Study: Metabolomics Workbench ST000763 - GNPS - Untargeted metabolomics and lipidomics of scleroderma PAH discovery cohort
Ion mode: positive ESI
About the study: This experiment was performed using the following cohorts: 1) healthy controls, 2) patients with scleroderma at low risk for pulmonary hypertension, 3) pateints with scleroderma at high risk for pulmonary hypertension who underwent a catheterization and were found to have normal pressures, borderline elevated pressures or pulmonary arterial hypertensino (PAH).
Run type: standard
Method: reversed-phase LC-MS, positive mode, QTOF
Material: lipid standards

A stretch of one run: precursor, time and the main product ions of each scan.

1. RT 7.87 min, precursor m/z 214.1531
70.069: 4%;
71.938: 3%;
84.085: 4%;
85.041: 15%;
88.115: 7%;
89.117: 4%;
101.109: 6%;
112.967: 7%;
113.035: 43%;
113.952: 3%;
126.092: 2%;
127.036: 4%;
127.087: 27%;
131.085: 4%;
140.999: 8%;
154.976: 6%;
155.083: 35%;
157.088: 2%;
168.142: 2%;
171.110: 3%;
172.104: 6%;
172.143: 7%;
172.990: 22%;
197.082: 6%;
197.129: 83%;
198.127: 9%;
199.109: 2%;
214.155: 100%

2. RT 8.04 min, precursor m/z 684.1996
73.049: 1%;
147.065: 1%;
207.032: 2%;
221.084: 5%;
266.999: 2%;
281.051: 3%;
295.103: 1%;
324.987: 1%;
341.018: 17%;
355.070: 11%;
400.984: 2%;
429.089: 27%;
445.119: 1%;
475.001: 1%;
489.055: 1%;
684.202: 100%

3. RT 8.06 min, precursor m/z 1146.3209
221.087: 1%;
223.060: 1%;
267.000: 2%;
281.051: 3%;
297.080: 1%;
341.017: 4%;
355.071: 11%;
371.100: 10%;
415.036: 1%;
429.089: 8%;
445.121: 7%;
503.107: 4%;
519.135: 2%;
577.125: 1%;
741.175: 1%;
815.196: 1%;
873.190: 1%;
889.241: 1%;
1086.347: 1%;
1095.231: 1%;
1102.479: 1%;
1111.227: 1%;
1111.285: 11%;
1146.326: 100%

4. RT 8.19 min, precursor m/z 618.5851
88.077: 12%;
88.114: 100%;
102.129: 6%;
228.267: 14%;
344.309: 3%;
462.818: 6%;
577.340: 4%;
583.373: 4%

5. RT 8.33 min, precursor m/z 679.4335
399.122: 3%;
455.181: 12%;
511.242: 78%;
567.305: 33%;
581.542: 8%;
623.366: 35%;
679.427: 100%

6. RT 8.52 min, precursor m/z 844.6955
201.030: 3%;
219.174: 8%;
243.077: 16%;
299.141: 5%;
351.135: 24%;
407.197: 21%;
463.258: 6%;
589.400: 14%;
645.463: 20%;
771.603: 4%;
827.666: 100%;
844.694: 39%

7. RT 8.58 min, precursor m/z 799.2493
59.064: 7%;
113.133: 1%;
149.024: 6%;
150.030: 1%;
167.038: 1%;
262.160: 1%;
279.157: 3%;
280.166: 1%;
391.282: 19%;
392.288: 18%;
408.305: 1%;
409.314: 1%;
529.212: 1%;
675.033: 1%;
693.134: 1%;
737.444: 4%;
739.114: 1%;
739.439: 3%;
748.500: 1%;
761.435: 1%;
766.516: 2%;
781.672: 1%;
799.248: 100%

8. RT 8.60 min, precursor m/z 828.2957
88.113: 29%;
219.175: 9%;
243.077: 11%;
244.079: 4%;
351.133: 13%;
407.198: 13%;
408.193: 7%;
438.415: 5%;
590.409: 6%;
646.465: 15%;
696.633: 5%;
743.448: 11%;
745.538: 5%;
763.503: 12%;
765.506: 12%;
768.189: 4%;
768.400: 9%;
768.484: 15%;
770.617: 12%;
772.612: 6%;
793.574: 5%;
810.126: 8%;
811.101: 4%;
811.487: 4%;
811.547: 4%;
811.602: 4%;
811.692: 6%;
828.297: 100%

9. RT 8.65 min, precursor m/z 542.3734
196.976: 6%;
206.995: 4%;
222.989: 6%;
225.005: 37%;
235.027: 9%;
237.043: 4%;
253.034: 12%;
413.269: 4%;
477.292: 7%;
495.295: 9%;
507.333: 100%;
524.374: 4%;
525.345: 15%;
525.397: 7%;
542.372: 78%

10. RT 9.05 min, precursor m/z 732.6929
88.114: 14%;
373.284: 1%;
463.315: 1%;
547.340: 1%;
645.601: 1%;
715.595: 1%;
732.697: 100%

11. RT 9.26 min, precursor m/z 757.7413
83.087: 2%;
100.113: 28%;
337.243: 6%;
338.247: 4%;
398.294: 1%;
696.587: 1%;
697.588: 18%;
757.742: 100%

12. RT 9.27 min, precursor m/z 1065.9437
113.132: 2%;
149.023: 8%;
167.034: 3%;
261.149: 3%;
279.158: 5%;
360.351: 5%;
391.282: 100%;
408.309: 2%;
640.628: 54%;
658.634: 3%;
675.664: 24%;
1065.937: 24%

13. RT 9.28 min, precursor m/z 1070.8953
413.266: 94%;
680.619: 100%;
1070.896: 89%

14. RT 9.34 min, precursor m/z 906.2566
147.065: 1%;
207.032: 1%;
221.084: 3%;
266.998: 1%;
281.050: 4%;
295.102: 1%;
341.018: 5%;
355.069: 12%;
369.122: 1%;
400.982: 1%;
415.035: 1%;
429.088: 17%;
503.106: 2%;
577.126: 1%;
651.147: 1%;
889.231: 1%;
906.257: 100%

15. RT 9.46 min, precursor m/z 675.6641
360.353: 14%;
640.627: 100%;
658.638: 2%;
675.665: 12%

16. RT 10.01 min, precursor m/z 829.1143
88.113: 19%;
577.849: 2%;
659.922: 2%;
742.005: 32%;
829.111: 100%

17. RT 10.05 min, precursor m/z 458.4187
88.113: 100%;
102.131: 2%;
398.297: 16%;
441.321: 3%;
458.420: 83%

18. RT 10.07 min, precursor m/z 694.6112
457.367: 4%;
579.533: 100%;
677.585: 9%;
694.609: 33%

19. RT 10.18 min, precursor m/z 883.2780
577.810: 2%;
578.816: 22%;
579.822: 20%;
580.827: 14%;
581.835: 5%;
582.836: 1%;
609.865: 1%;
610.867: 13%;
611.876: 11%;
612.884: 7%;
613.886: 3%;
883.276: 100%

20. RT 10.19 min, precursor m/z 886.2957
580.827: 5%;
581.836: 52%;
582.837: 6%;
612.886: 2%;
613.892: 28%;
614.896: 2%;
886.295: 100%

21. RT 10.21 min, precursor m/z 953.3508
88.113: 11%;
340.981: 2%;
371.109: 6%;
383.068: 3%;
384.066: 3%;
594.274: 11%;
621.291: 12%;
622.296: 27%;
636.364: 2%;
640.286: 4%;
783.622: 4%;
835.527: 2%;
845.541: 14%;
846.549: 66%;
864.537: 4%;
864.569: 10%;
875.571: 4%;
875.653: 2%;
876.598: 20%;
888.625: 5%;
893.050: 2%;
893.487: 2%;
893.608: 2%;
906.646: 26%;
936.675: 11%;
936.709: 8%;
936.751: 8%;
953.353: 100%

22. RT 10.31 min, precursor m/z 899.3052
593.835: 1%;
594.842: 19%;
595.849: 20%;
596.855: 12%;
597.861: 5%;
609.866: 1%;
610.871: 11%;
611.877: 10%;
612.884: 5%;
613.890: 2%;
899.302: 100%

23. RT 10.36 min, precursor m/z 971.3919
88.113: 7%;
384.065: 2%;
594.256: 4%;
621.292: 13%;
622.291: 19%;
761.516: 2%;
762.498: 3%;
762.521: 4%;
774.542: 6%;
791.538: 2%;
792.549: 9%;
822.593: 4%;
845.541: 10%;
846.541: 82%;
864.549: 8%;
876.591: 30%;
886.398: 3%;
888.626: 9%;
894.594: 3%;
906.632: 36%;
936.686: 47%;
971.388: 100%

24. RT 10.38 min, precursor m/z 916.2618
610.871: 17%;
611.875: 100%;
612.882: 94%;
613.888: 55%;
614.893: 8%;
913.403: 2%

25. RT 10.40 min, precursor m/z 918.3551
611.901: 5%;
612.880: 33%;
613.886: 100%;
614.894: 32%;
615.516: 4%;
615.890: 7%;
915.413: 3%;
918.342: 84%

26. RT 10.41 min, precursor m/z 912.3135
606.845: 3%;
607.852: 36%;
608.858: 41%;
609.864: 37%;
610.871: 29%;
611.877: 21%;
612.883: 13%;
613.888: 5%;
912.309: 100%

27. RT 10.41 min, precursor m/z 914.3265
608.859: 8%;
609.864: 57%;
610.870: 61%;
611.876: 51%;
612.883: 35%;
613.890: 16%;
614.894: 2%;
911.402: 1%;
914.321: 100%

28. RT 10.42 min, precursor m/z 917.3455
610.871: 2%;
611.877: 27%;
612.881: 98%;
613.887: 70%;
614.894: 20%;
914.409: 3%;
917.339: 100%

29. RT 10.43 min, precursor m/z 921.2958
611.879: 1%;
612.884: 1%;
613.889: 2%;
614.893: 7%;
615.896: 12%;
616.899: 11%;
632.852: 1%;
633.859: 1%;
918.355: 1%;
921.295: 100%

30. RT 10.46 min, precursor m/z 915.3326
609.864: 4%;
610.872: 38%;
611.878: 40%;
612.884: 25%;
613.890: 10%;
614.895: 1%;
915.329: 100%

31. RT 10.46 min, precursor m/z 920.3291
612.883: 3%;
613.888: 30%;
614.893: 83%;
615.897: 100%;
616.902: 5%

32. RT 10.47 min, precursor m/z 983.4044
88.113: 8%;
89.117: 1%;
431.070: 1%;
506.103: 1%;
879.416: 1%;
887.187: 1%;
898.680: 2%;
898.704: 2%;
906.580: 1%;
915.265: 1%;
920.261: 3%;
920.296: 1%;
920.606: 3%;
923.302: 5%;
924.307: 6%;
925.321: 3%;
934.601: 2%;
966.738: 2%;
966.765: 2%;
966.816: 1%;
983.395: 100%

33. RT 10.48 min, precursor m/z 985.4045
88.113: 12%;
89.118: 1%;
677.491: 2%;
900.401: 1%;
900.703: 1%;
917.260: 1%;
922.612: 1%;
925.338: 1%;
925.368: 1%;
925.554: 1%;
936.613: 1%;
936.668: 1%;
968.672: 1%;
968.741: 1%;
968.800: 1%;
968.825: 1%;
985.409: 100%

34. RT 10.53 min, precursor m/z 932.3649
610.875: 1%;
611.879: 9%;
612.886: 9%;
613.892: 4%;
626.901: 2%;
627.905: 23%;
628.912: 19%;
629.918: 7%;
630.921: 1%;
932.365: 100%

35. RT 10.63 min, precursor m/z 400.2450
88.114: 100%;
102.128: 3%;
271.152: 4%;
383.280: 5%;
400.249: 50%

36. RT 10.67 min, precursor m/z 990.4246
59.062: 3%;
88.113: 1%;
671.269: 1%;
823.532: 1%;
832.594: 1%;
865.580: 1%;
895.503: 2%;
903.627: 1%;
905.735: 1%;
908.778: 2%;
909.519: 9%;
912.763: 1%;
924.315: 1%;
925.567: 3%;
928.353: 1%;
928.723: 2%;
930.508: 1%;
930.723: 3%;
930.794: 2%;
931.637: 1%;
937.440: 1%;
955.579: 2%;
955.610: 1%;
955.801: 2%;
972.310: 1%;
973.620: 3%;
973.866: 2%;
990.432: 100%

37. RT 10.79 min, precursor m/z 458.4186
88.113: 100%;
102.128: 2%;
315.184: 3%;
397.295: 3%;
398.297: 17%;
441.313: 5%;
441.390: 3%;
458.421: 71%

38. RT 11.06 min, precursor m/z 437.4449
88.113: 100%;
102.128: 6%;
149.023: 2%;
150.027: 2%;
308.205: 3%;
350.221: 2%;
350.340: 16%;
354.203: 5%;
377.196: 3%;
377.245: 12%;
392.285: 4%;
402.327: 3%;
420.322: 3%;
437.446: 79%

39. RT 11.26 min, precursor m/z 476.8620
59.066: 5%;
88.113: 23%;
89.059: 2%;
128.952: 13%;
263.020: 5%;
269.040: 26%;
331.883: 8%;
356.928: 32%;
357.000: 8%;
394.210: 18%;
398.840: 100%;
414.830: 18%;
416.847: 9%;
432.976: 32%;
433.045: 14%;
459.202: 14%

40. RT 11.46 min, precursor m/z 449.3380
59.063: 50%;
102.128: 3%;
449.338: 100%

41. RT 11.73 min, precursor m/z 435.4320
84.081: 2%;
88.113: 100%;
89.116: 2%;
102.128: 3%;
334.207: 7%;
348.239: 6%;
348.329: 12%;
352.197: 19%;
352.236: 3%;
399.320: 3%;
417.352: 2%;
435.431: 88%

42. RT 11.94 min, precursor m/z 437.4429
88.113: 100%;
102.129: 5%;
149.023: 3%;
350.215: 5%;
350.342: 17%;
377.187: 2%;
377.247: 12%;
392.283: 2%;
437.445: 74%

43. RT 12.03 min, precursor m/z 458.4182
88.114: 100%;
398.293: 12%;
441.323: 2%;
458.421: 82%

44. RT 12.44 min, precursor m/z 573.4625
59.064: 19%;
88.113: 1%;
102.129: 1%;
183.158: 1%;
252.985: 1%;
253.987: 1%;
268.005: 1%;
356.288: 1%;
384.323: 2%;
412.355: 1%;
413.253: 1%;
414.274: 1%;
455.221: 1%;
513.164: 1%;
513.200: 4%;
513.231: 2%;
538.323: 3%;
573.464: 100%

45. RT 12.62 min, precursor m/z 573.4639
59.063: 17%;
88.112: 2%;
253.984: 1%;
413.279: 3%;
415.275: 1%;
437.210: 1%;
513.177: 2%;
513.209: 2%;
513.240: 1%;
538.312: 1%;
538.335: 2%;
556.336: 2%;
573.465: 100%

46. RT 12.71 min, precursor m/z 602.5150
88.113: 43%;
441.386: 1%;
525.221: 1%;
537.253: 2%;
602.518: 100%

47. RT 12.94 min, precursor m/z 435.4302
84.082: 3%;
88.113: 100%;
102.128: 6%;
315.072: 5%;
334.176: 3%;
334.200: 2%;
348.322: 12%;
352.202: 21%;
352.235: 2%;
417.337: 4%;
435.429: 84%

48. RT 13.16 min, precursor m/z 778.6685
102.128: 2%;
193.017: 2%;
221.048: 18%;
237.043: 4%;
461.293: 7%;
473.328: 30%;
489.324: 3%;
491.340: 3%;
579.535: 2%;
713.570: 3%;
725.608: 10%;
731.587: 2%;
743.620: 100%;
760.644: 3%;
761.630: 11%

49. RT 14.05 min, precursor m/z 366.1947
88.113: 63%;
201.047: 11%;
279.093: 100%;
331.246: 3%;
366.199: 31%

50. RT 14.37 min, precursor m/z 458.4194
88.113: 100%;
102.128: 2%;
315.183: 3%;
397.293: 3%;
398.295: 20%;
441.317: 4%;
458.420: 81%

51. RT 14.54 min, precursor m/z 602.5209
88.113: 45%;
525.220: 3%;
602.517: 100%
